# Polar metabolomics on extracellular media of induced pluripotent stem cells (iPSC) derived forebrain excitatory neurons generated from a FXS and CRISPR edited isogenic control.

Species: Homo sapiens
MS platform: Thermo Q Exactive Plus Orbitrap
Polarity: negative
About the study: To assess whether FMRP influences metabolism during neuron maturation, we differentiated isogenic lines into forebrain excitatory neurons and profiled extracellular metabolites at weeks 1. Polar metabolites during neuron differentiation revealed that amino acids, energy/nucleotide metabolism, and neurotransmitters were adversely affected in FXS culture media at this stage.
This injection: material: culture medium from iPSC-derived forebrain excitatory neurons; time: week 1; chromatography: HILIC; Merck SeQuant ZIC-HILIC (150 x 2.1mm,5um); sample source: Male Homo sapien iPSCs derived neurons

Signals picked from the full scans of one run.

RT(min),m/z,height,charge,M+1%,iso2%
0.13,106.040,1.3e7,-,-,-
0.28,106.040,1.4e7,-,-,-
0.35,117.020,2.5e5,-,-,-
0.47,132.056,3.3e6,-,-,-
0.47,118.040,1.3e6,-,-,-
0.47,130.040,1.2e6,-,-,-
0.47,80.964,5.3e5,-,-,-
0.47,117.020,2.6e5,-,-,-
0.50,92.024,1.1e6,-,-,-
0.52,166.053,1.4e6,-,-,-
0.71,106.040,1.5e7,-,-,-
0.71,132.056,3.7e6,-,-,-
0.74,93.033,5.8e5,-,-,-
0.79,133.051,1.2e6,-,-,-
0.84,166.053,1.4e6,-,-,-
0.86,106.040,1.4e7,-,-,-
1.08,106.040,1.7e7,1,5,-
1.08,107.035,7.7e6,-,-,-
1.08,132.056,3.7e6,-,-,-
1.08,109.040,3.1e6,-,-,-
1.08,130.040,1.5e6,-,-,-
1.08,118.040,1.5e6,-,-,-
1.08,133.051,1.2e6,-,-,-
1.08,136.051,1.0e6,-,-,-
1.08,117.020,3.0e5,-,-,-
1.30,107.035,6.2e6,-,-,-
1.30,92.024,1.3e6,-,-,-
1.44,106.040,1.5e7,-,-,-
1.44,117.020,2.7e5,-,-,-
1.64,106.040,1.1e7,-,-,-
1.66,166.053,1.3e6,-,-,-
1.69,107.035,5.7e6,-,-,-
1.69,118.040,1.2e6,-,-,-
1.81,118.040,1.3e6,-,-,-
1.88,265.148,1.8e6,1,11,4
1.90,297.153,7.6e5,1,18,5
1.90,311.169,5.7e5,1,15,2
1.98,248.080,3.9e5,2,33,-
2.00,374.245,7.9e5,1,22,4
2.00,227.201,4.2e5,1,17,-
